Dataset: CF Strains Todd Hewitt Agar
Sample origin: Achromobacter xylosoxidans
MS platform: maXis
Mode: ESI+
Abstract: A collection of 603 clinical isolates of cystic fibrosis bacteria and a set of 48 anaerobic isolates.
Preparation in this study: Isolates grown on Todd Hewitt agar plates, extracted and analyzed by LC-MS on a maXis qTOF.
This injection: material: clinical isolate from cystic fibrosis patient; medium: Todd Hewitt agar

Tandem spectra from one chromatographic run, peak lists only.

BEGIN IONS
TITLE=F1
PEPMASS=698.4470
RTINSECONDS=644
157.126 100
173.151 57
200.121 58
206.141 72
215.146 89
238.116 69
264.186 68
335.155 70
336.988 64
344.769 62
381.246 67
409.062 59
683.958 62
698.443 89
END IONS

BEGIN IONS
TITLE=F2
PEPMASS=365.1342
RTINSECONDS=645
85.027 52
93.069 67
107.087 96
151.070 60
166.163 88
183.182 73
184.167 55
216.129 60
299.156 76
307.146 76
334.035 88
344.190 100
363.182 75
363.339 61
END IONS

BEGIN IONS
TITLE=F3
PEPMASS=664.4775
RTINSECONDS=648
216.141 14
380.208 12
381.207 12
438.299 13
492.332 16
508.355 13
550.365 18
551.376 12
552.352 70
553.362 13
604.455 12
607.387 17
662.497 100
664.478 98
END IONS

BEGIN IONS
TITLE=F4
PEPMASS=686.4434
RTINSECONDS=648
89.061 29
163.993 24
200.124 26
230.153 30
293.686 25
323.278 22
351.235 24
361.996 24
393.367 23
426.329 24
603.449 34
683.439 46
684.500 28
686.453 100
END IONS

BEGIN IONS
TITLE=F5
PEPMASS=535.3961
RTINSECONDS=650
151.139 11
167.098 12
254.256 10
281.301 28
282.278 100
283.281 32
299.305 18
310.315 10
371.166 14
423.269 16
424.275 14
479.237 10
533.384 10
535.396 28
END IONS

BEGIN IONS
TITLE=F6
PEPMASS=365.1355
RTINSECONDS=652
100.113 94
176.004 31
183.188 74
184.191 46
233.054 87
280.187 67
293.171 46
298.258 46
300.291 100
302.914 88
317.861 69
341.378 58
349.206 63
349.878 31
END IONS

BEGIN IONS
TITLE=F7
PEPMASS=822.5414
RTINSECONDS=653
283.116 23
337.091 10
477.318 45
495.329 12
542.586 11
583.515 11
762.512 11
818.556 20
818.620 11
819.062 12
819.531 45
819.592 41
820.551 49
822.544 100
END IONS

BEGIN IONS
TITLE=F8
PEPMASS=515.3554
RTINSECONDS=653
107.963 11
124.086 14
157.029 11
195.141 12
252.898 13
256.231 12
283.259 15
310.332 11
334.203 12
393.304 10
413.269 10
415.193 11
513.419 17
515.354 100
END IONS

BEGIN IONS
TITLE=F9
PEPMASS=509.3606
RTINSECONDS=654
135.007 5
138.062 6
158.958 5
256.264 9
282.285 5
283.268 5
365.682 5
395.855 6
397.237 46
397.280 8
398.240 16
467.315 5
507.329 9
509.358 100
END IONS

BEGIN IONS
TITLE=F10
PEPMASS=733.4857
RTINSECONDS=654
157.124 40
175.130 22
177.118 32
206.140 28
235.159 17
273.203 18
338.163 20
359.742 21
562.371 22
702.399 18
730.522 56
730.576 26
731.522 56
733.486 100
END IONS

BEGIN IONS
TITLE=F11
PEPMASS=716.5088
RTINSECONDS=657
265.140 11
320.183 15
335.221 25
336.215 13
354.198 16
391.276 23
426.263 14
497.285 12
519.366 14
562.450 17
590.493 12
713.397 15
713.468 14
716.507 100
END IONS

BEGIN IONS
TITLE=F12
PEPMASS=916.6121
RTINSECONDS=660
117.086 14
131.029 14
206.139 17
214.158 14
255.153 18
378.193 16
455.253 14
619.427 14
855.597 14
913.643 18
914.092 15
914.595 34
914.659 40
916.611 100
END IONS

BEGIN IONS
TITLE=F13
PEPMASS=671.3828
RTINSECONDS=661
87.044 14
117.094 10
162.051 8
238.138 8
295.183 8
311.292 16
314.658 8
326.313 8
386.994 8
388.239 10
480.356 8
631.388 8
669.425 15
671.381 100
END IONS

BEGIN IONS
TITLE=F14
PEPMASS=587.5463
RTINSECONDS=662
89.059 13
103.006 12
165.054 11
203.131 11
226.950 12
273.204 11
282.986 13
299.252 12
409.265 13
437.194 14
445.282 11
531.490 12
584.885 11
587.548 100
END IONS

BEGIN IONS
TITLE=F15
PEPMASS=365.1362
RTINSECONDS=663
138.055 100
149.130 63
161.018 56
162.056 82
202.055 62
210.097 54
213.107 67
244.879 58
263.074 68
266.188 35
324.320 41
347.177 33
365.131 42
END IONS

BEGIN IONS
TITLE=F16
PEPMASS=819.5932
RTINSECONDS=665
283.118 25
320.147 14
482.289 14
545.359 13
647.439 18
706.529 14
815.689 16
815.749 14
816.044 27
816.396 14
816.557 29
817.574 61
817.679 13
819.596 100
END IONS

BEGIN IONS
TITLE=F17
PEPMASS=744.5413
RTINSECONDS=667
80.946 10
87.048 8
137.106 8
145.062 8
177.842 9
207.099 9
230.147 8
251.094 14
269.115 9
468.820 10
589.480 8
688.500 8
742.523 14
744.537 100
END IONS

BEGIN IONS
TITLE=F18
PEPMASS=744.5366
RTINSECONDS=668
121.105 7
262.143 8
267.106 8
288.101 7
292.236 7
392.997 7
451.397 8
505.297 7
549.237 6
633.419 11
685.508 6
703.078 7
742.518 11
744.538 100
END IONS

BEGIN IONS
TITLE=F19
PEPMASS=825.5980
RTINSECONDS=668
334.166 43
352.171 58
477.315 89
486.364 32
716.440 23
768.529 25
770.550 27
821.548 25
821.600 41
822.527 32
822.578 33
822.599 31
823.564 38
825.593 100
END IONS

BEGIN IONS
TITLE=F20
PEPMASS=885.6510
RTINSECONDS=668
200.130 26
218.924 16
260.167 15
260.933 15
290.729 16
304.335 14
307.206 14
333.005 16
353.898 14
396.971 15
505.244 14
588.558 14
883.915 14
885.656 100
END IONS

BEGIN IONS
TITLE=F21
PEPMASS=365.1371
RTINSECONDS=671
58.086 70
144.145 67
162.056 100
165.094 52
166.159 60
218.075 40
228.191 47
256.260 47
305.157 53
307.161 34
322.264 48
349.381 60
351.178 50
363.210 59
END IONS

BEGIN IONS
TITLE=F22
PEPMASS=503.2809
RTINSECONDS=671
101.072 16
134.021 18
176.062 21
179.003 13
225.076 13
229.108 15
302.151 13
375.213 14
393.245 14
404.221 14
433.278 14
457.274 26
501.437 13
503.280 100
END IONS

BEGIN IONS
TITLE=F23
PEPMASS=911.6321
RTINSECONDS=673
99.080 13
126.085 14
415.217 16
416.219 14
477.325 14
494.339 14
520.298 16
541.365 13
649.483 15
743.570 17
746.554 14
908.591 14
909.579 33
911.628 100
END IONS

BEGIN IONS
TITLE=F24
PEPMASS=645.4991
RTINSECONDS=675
167.071 24
193.047 13
195.064 20
211.058 27
213.076 100
214.078 19
365.190 11
391.284 22
423.200 23
477.320 18
535.324 61
536.327 27
537.335 28
589.439 38
END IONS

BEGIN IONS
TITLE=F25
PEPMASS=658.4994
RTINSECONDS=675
85.100 21
198.087 28
225.070 44
250.189 27
295.194 26
477.315 100
478.318 42
489.314 33
507.325 28
549.330 24
616.748 21
654.417 21
656.486 31
658.497 31
END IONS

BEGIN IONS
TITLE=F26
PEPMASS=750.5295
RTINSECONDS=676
117.088 8
251.090 34
252.094 7
269.104 20
402.272 10
554.404 9
666.524 17
667.525 12
688.509 36
690.520 11
746.538 14
747.498 63
748.523 100
750.527 24
END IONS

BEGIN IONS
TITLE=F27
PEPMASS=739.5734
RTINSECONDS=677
211.057 14
288.122 24
290.137 18
306.131 29
308.146 100
309.150 41
324.143 23
326.159 24
391.280 17
630.404 14
682.473 14
684.517 18
736.439 17
737.500 15
END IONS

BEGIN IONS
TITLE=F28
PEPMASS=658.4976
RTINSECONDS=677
117.088 44
165.091 45
171.065 55
177.113 57
199.093 49
227.156 46
230.992 50
338.113 47
477.319 100
478.320 47
525.414 45
545.381 78
549.339 55
656.478 43
END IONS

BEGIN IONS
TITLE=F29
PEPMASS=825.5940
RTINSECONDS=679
308.147 11
317.215 14
328.078 11
334.163 14
352.167 14
389.200 13
477.314 91
478.316 35
486.356 13
666.412 10
769.542 10
770.552 12
822.566 15
825.591 100
END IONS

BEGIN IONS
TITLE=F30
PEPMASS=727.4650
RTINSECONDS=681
107.971 28
185.101 35
200.124 31
250.140 28
294.136 37
424.263 43
467.195 27
505.016 27
540.837 27
657.508 31
666.523 50
685.424 100
725.536 39
727.456 94
END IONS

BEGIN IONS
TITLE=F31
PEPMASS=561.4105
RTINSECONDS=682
188.102 18
193.058 16
212.147 20
282.277 22
438.536 15
449.286 40
450.294 25
501.463 21
534.581 19
558.432 15
559.381 100
559.512 88
559.878 15
561.409 100
END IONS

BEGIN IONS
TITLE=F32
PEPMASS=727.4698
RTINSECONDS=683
215.140 37
221.138 38
229.141 46
250.142 37
251.089 100
281.095 41
382.219 43
419.294 42
423.775 39
449.801 48
487.313 37
549.488 41
685.430 85
725.525 74
END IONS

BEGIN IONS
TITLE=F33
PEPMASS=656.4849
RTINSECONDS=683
99.125 21
171.068 22
179.913 19
297.283 28
320.110 27
385.165 23
432.237 28
434.253 22
477.312 21
515.415 18
544.358 49
547.376 27
548.380 22
656.487 100
END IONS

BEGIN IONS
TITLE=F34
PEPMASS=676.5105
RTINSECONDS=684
153.047 36
226.952 63
268.303 38
274.064 38
328.272 36
338.102 37
383.136 43
438.769 48
538.343 42
595.445 38
617.495 45
632.437 49
640.463 37
676.505 100
END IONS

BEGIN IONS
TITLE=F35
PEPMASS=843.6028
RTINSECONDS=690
87.049 11
186.120 12
233.179 12
272.215 11
280.190 11
564.431 10
646.417 11
658.508 11
761.591 41
782.552 11
783.590 24
784.581 21
840.583 18
843.596 100
END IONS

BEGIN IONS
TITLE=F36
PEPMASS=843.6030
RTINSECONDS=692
203.125 9
359.353 9
368.156 9
409.224 9
427.837 10
475.295 9
650.474 9
731.487 12
761.620 15
783.579 22
784.585 9
801.058 9
841.590 12
843.605 100
END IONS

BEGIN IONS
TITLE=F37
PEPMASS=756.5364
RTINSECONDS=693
87.045 11
129.012 9
158.963 9
303.973 10
320.151 14
345.186 9
619.512 10
627.696 10
644.409 11
693.542 9
753.497 10
753.568 24
754.560 11
756.535 100
END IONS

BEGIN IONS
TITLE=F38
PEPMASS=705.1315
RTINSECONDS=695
111.927 12
175.132 11
200.125 18
203.124 13
217.095 12
229.143 11
259.775 14
319.206 11
322.699 11
355.976 11
371.213 11
374.242 12
397.228 11
705.128 100
END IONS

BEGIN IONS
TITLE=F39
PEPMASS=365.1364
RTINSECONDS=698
105.032 64
124.113 80
158.966 100
162.048 65
167.165 86
173.134 85
176.099 67
184.183 56
237.997 67
319.142 59
324.316 53
347.162 50
347.844 64
363.159 68
END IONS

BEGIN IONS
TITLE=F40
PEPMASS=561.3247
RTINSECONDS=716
125.017 13
144.077 15
158.968 12
193.122 14
241.187 14
444.316 14
495.460 15
513.364 13
515.317 13
516.337 17
559.376 100
559.512 33
559.590 20
561.320 56
END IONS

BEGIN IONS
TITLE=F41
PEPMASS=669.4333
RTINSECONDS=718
191.102 11
200.118 14
586.432 16
586.523 10
587.431 13
645.771 11
650.401 14
666.397 12
666.451 12
666.508 11
666.633 16
667.445 17
667.551 17
669.439 100
END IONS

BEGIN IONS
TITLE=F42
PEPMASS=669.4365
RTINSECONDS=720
90.980 11
114.055 13
159.972 10
160.035 10
200.949 10
202.112 11
229.147 10
304.973 10
311.290 16
312.290 11
388.243 11
418.241 10
437.097 11
669.440 100
END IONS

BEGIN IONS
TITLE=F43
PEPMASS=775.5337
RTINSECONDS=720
163.011 19
226.950 17
247.057 17
279.229 21
291.197 18
454.961 21
665.431 22
729.676 18
737.618 17
746.966 17
771.473 21
773.575 18
773.613 18
775.531 100
END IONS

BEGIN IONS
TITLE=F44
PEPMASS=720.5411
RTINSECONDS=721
115.077 12
178.113 13
233.173 12
234.163 12
306.123 12
324.147 14
411.382 14
452.299 32
463.262 13
496.272 16
564.421 24
608.411 18
717.559 12
720.541 100
END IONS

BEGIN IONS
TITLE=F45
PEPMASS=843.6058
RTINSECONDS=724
87.045 18
99.082 10
117.088 19
206.136 12
261.181 11
317.203 11
337.968 10
417.246 12
420.876 11
460.763 11
628.466 10
648.872 11
840.569 10
843.606 100
END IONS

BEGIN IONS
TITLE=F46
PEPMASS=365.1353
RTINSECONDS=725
72.899 65
86.098 73
90.976 79
135.105 80
161.030 67
162.054 65
184.891 72
219.063 93
237.801 63
243.094 100
277.091 67
287.215 61
300.308 76
361.921 71
END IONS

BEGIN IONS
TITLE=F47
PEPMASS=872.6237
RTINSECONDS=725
157.119 13
175.130 11
250.187 12
273.181 14
323.122 12
359.147 21
374.199 14
420.215 11
440.167 14
532.356 12
784.520 13
812.613 16
870.612 26
872.628 100
END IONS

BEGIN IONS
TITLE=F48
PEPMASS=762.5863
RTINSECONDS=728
115.085 14
115.113 16
157.132 16
186.118 16
390.183 21
442.113 15
538.330 22
605.399 14
650.459 25
727.461 14
758.569 39
759.548 23
760.574 21
762.588 100
END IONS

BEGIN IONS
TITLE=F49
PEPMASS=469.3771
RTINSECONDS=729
80.946 45
95.013 49
107.963 38
116.051 38
124.086 44
151.115 43
184.209 39
194.019 39
212.234 52
232.982 44
283.311 62
396.082 40
425.120 41
466.526 100
END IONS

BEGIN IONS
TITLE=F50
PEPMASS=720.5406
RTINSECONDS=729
90.981 17
157.102 15
235.152 14
278.141 22
371.173 17
436.269 33
496.296 22
548.408 17
591.374 16
607.377 15
608.417 51
609.424 19
609.479 19
720.538 100
END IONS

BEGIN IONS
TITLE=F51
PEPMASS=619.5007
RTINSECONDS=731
115.087 29
133.099 25
137.069 51
211.039 24
269.251 24
322.263 24
357.136 24
478.836 27
505.424 30
573.348 31
602.478 64
617.355 24
617.919 25
619.499 100
END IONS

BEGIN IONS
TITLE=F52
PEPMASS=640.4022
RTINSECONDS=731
133.085 28
216.922 81
221.138 28
235.162 36
330.903 36
342.926 29
369.314 32
427.951 27
437.221 28
439.197 35
513.962 27
603.192 27
638.604 42
640.403 100
END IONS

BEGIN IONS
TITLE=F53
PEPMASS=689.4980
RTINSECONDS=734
193.194 9
227.129 7
422.329 8
507.369 7
512.027 8
519.440 7
577.381 20
578.376 7
667.799 8
686.445 23
687.467 9
687.507 9
687.566 11
689.494 100
END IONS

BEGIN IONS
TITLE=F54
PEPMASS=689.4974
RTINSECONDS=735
97.097 6
218.921 6
406.249 6
465.240 13
467.207 6
476.200 6
577.374 11
578.376 10
579.365 8
606.405 6
619.526 10
686.446 12
687.537 8
689.495 100
END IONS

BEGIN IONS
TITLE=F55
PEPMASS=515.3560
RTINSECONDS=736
107.963 15
143.108 17
185.982 14
218.918 27
229.231 14
256.255 14
258.962 14
275.280 17
283.265 38
284.267 23
309.129 15
513.409 39
513.421 21
515.353 100
END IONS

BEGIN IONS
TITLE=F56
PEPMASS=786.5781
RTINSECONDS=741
87.044 11
101.057 11
112.905 12
118.089 12
123.939 11
216.925 16
237.132 13
348.190 14
437.213 11
531.794 14
674.456 13
678.446 15
784.570 42
786.581 100
END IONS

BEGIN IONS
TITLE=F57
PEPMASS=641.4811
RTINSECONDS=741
115.086 16
128.103 19
137.889 17
226.954 16
291.220 15
311.295 19
312.349 17
313.319 16
367.028 16
440.161 16
468.690 16
545.362 17
639.403 41
641.482 100
END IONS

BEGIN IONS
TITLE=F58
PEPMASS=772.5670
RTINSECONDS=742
118.084 12
226.946 13
243.288 12
265.138 11
265.714 11
285.093 13
335.216 14
354.209 13
391.281 34
392.286 16
424.271 14
467.198 12
755.597 17
772.568 100
END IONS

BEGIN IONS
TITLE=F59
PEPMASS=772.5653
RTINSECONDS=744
158.968 14
205.098 10
207.134 12
242.281 10
335.245 13
336.240 12
369.209 11
391.279 17
391.354 15
392.277 16
437.179 14
689.476 10
741.518 10
772.568 100
END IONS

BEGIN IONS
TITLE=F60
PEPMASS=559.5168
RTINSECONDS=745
134.998 19
184.887 18
203.127 20
205.047 19
207.130 19
211.990 19
216.931 22
226.120 18
226.952 38
491.371 17
515.323 25
557.444 32
557.482 28
559.516 100
END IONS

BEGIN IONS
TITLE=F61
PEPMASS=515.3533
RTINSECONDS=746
102.090 11
162.055 12
226.947 11
252.970 13
256.258 25
257.262 17
263.760 12
283.262 27
381.180 11
381.860 15
469.193 12
513.340 12
513.411 16
515.353 100
END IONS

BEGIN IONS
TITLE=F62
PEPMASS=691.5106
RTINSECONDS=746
308.150 2
336.144 2
449.245 2
465.244 3
466.249 1
467.259 7
468.271 2
577.372 5
578.368 3
579.387 12
580.392 3
647.426 1
689.495 27
691.511 100
END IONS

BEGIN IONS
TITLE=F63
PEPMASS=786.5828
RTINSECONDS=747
241.066 7
279.124 5
292.222 4
297.100 5
317.000 4
353.168 5
376.173 7
388.094 5
673.452 7
674.463 4
728.478 4
784.571 24
784.690 4
786.582 100
END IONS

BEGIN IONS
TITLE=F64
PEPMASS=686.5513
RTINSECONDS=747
221.042 36
223.067 30
241.070 100
242.072 30
276.155 39
315.143 79
363.063 30
428.277 42
431.909 30
546.450 28
683.433 98
683.528 33
683.564 37
684.451 42
END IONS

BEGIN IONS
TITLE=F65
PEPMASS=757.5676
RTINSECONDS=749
115.077 9
138.125 8
157.119 9
323.203 8
420.908 8
462.125 9
576.439 14
641.485 10
645.444 11
689.516 12
691.508 25
727.453 9
754.531 12
757.571 100
END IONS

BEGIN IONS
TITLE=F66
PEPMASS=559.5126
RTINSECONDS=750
80.946 12
90.978 16
177.085 13
181.131 13
190.902 15
242.285 16
352.890 13
379.193 14
441.405 14
497.206 13
515.314 17
556.464 12
557.434 28
559.516 100
END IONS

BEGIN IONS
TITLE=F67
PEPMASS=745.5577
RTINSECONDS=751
88.079 11
107.963 11
117.091 13
161.020 11
168.075 12
197.045 12
233.911 11
411.015 11
624.056 11
633.442 24
634.429 27
702.430 20
743.492 16
745.554 100
END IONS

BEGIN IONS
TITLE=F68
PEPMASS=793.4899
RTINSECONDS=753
203.144 13
206.918 14
222.123 13
279.097 14
370.233 14
503.278 13
596.856 13
597.026 12
764.093 13
789.549 21
790.561 82
791.564 100
791.671 26
793.490 52
END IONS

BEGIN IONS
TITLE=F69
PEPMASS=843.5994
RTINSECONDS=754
200.121 16
203.124 18
233.172 23
242.300 13
572.515 15
641.481 16
701.022 14
761.601 18
762.596 13
783.581 23
784.577 14
840.627 24
841.624 25
843.600 100
END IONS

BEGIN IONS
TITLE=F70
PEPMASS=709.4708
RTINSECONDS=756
132.108 14
161.096 15
255.233 14
293.165 16
463.296 15
565.376 14
641.482 100
642.494 38
669.432 47
670.434 20
705.532 22
706.526 19
707.473 31
707.512 22
END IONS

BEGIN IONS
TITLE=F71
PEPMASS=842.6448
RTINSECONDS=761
115.074 13
115.092 13
229.144 13
239.054 13
305.216 13
313.199 14
409.228 13
458.831 13
477.319 22
642.500 13
709.448 15
782.721 13
840.627 55
842.644 100
END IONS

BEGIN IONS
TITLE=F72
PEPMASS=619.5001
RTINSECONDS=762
107.965 13
137.069 82
166.084 15
176.065 21
363.260 18
411.891 13
427.299 13
505.420 22
506.416 16
602.486 16
603.486 14
617.138 13
617.468 16
619.503 100
END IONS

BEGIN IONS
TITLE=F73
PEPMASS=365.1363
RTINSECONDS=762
107.085 72
147.124 76
157.084 69
160.033 100
162.051 63
181.062 68
183.181 64
196.073 73
199.032 73
298.028 55
316.028 61
347.151 55
347.985 64
352.681 88
END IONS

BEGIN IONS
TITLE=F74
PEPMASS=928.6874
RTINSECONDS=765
87.051 14
115.075 10
200.120 11
290.987 12
319.210 13
362.151 10
366.127 12
420.126 10
480.989 10
517.001 12
627.504 11
849.360 14
926.674 25
928.686 100
END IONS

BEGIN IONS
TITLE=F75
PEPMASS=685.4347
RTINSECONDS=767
199.133 20
205.102 18
211.205 17
233.176 17
243.944 21
265.964 18
295.235 19
296.990 18
338.959 17
510.734 17
520.112 18
568.364 17
683.447 36
685.437 100
END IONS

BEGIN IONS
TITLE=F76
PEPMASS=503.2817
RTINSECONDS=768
90.981 15
176.066 18
183.071 19
193.023 14
279.073 12
365.161 12
371.166 18
392.320 12
399.236 12
457.147 14
457.280 19
501.353 26
501.426 13
503.281 100
END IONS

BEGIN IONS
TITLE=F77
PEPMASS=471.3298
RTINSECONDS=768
116.051 14
162.043 15
198.997 16
291.320 14
305.130 14
362.110 14
371.249 14
402.121 17
413.377 14
428.171 13
441.719 14
468.454 13
469.391 19
471.329 100
END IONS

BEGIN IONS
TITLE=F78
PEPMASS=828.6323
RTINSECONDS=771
87.043 15
159.063 13
194.115 13
194.134 14
235.098 13
255.147 12
350.202 18
381.306 16
391.280 40
392.281 22
452.327 13
537.387 17
575.422 16
828.629 100
END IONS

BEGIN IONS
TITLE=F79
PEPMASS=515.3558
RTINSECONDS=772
105.001 21
107.965 15
149.127 16
174.134 17
176.063 16
211.089 19
228.921 19
256.262 26
457.312 16
460.878 17
469.302 19
495.368 17
503.971 19
515.354 100
END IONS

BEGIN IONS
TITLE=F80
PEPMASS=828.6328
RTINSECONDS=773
222.159 6
258.109 6
306.924 5
322.143 6
324.137 5
391.281 17
392.286 16
421.251 5
438.291 6
480.343 6
537.396 8
717.508 5
825.569 5
828.632 100
END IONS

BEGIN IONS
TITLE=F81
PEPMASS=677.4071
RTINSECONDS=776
166.092 14
244.167 16
255.229 14
258.997 15
269.251 13
525.173 21
537.391 26
538.398 43
539.402 29
641.480 23
647.494 15
675.438 17
675.511 15
677.406 100
END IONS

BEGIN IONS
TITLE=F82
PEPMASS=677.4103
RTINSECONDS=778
83.977 17
163.083 14
237.149 16
245.228 17
254.282 15
404.962 14
524.833 19
537.407 29
538.391 36
620.424 14
641.472 24
674.540 20
675.540 27
677.410 100
END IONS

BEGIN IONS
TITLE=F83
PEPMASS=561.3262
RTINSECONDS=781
158.981 15
200.071 12
222.978 12
257.266 11
338.344 11
395.270 16
472.218 11
500.990 13
503.285 14
516.305 18
559.380 48
559.511 50
559.663 12
561.324 100
END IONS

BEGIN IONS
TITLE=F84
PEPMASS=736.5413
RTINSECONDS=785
226.989 69
232.024 66
343.354 66
380.312 75
409.260 65
496.269 68
602.936 74
607.391 99
608.400 68
663.455 87
667.505 80
669.508 67
734.470 82
734.553 100
END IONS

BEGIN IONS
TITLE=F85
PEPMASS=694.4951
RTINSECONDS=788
226.949 38
417.208 16
439.205 25
495.266 31
551.325 72
552.333 15
607.388 100
608.392 50
609.398 16
663.458 42
664.459 41
665.457 23
691.459 21
692.465 17
END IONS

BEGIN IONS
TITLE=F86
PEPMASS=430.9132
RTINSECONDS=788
90.976 44
158.966 65
162.051 22
184.899 14
184.991 15
226.951 100
227.954 12
229.231 13
252.875 12
371.162 35
427.672 12
428.215 13
429.280 32
429.287 33
END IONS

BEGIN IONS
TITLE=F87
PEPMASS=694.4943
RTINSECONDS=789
216.921 24
218.920 23
226.953 22
296.852 17
433.133 18
495.265 65
496.262 18
551.322 100
552.333 57
607.389 85
608.390 21
663.454 75
664.461 48
692.450 20
END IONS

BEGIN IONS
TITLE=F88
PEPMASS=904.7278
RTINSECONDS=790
112.123 5
226.949 15
241.174 9
242.285 100
243.287 30
245.097 7
362.927 9
430.916 19
607.393 12
608.388 9
663.452 29
664.464 11
686.435 5
904.724 8
END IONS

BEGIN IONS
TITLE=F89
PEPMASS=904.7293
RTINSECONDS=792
158.965 6
226.952 18
242.284 100
243.287 13
247.164 7
430.913 18
498.899 8
551.317 8
607.391 16
607.484 7
608.394 8
663.451 32
664.455 13
904.729 10
END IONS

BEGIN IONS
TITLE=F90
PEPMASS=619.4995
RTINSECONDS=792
105.093 15
115.086 21
137.069 100
143.039 14
158.967 18
200.951 14
209.187 16
226.950 18
244.941 17
363.261 25
505.421 14
506.410 15
617.905 16
619.500 84
END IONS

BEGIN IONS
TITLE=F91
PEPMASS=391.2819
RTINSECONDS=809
82.981 22
137.940 28
149.022 100
175.909 20
192.909 20
218.974 23
280.942 25
284.888 26
284.925 21
296.893 23
308.360 20
326.338 25
334.839 20
389.254 33
END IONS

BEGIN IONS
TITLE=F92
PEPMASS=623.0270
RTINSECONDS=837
214.991 41
255.077 38
341.389 39
393.971 51
394.756 34
406.959 40
413.999 35
426.378 46
454.019 39
473.752 41
499.958 45
540.007 100
558.000 35
623.028 43
END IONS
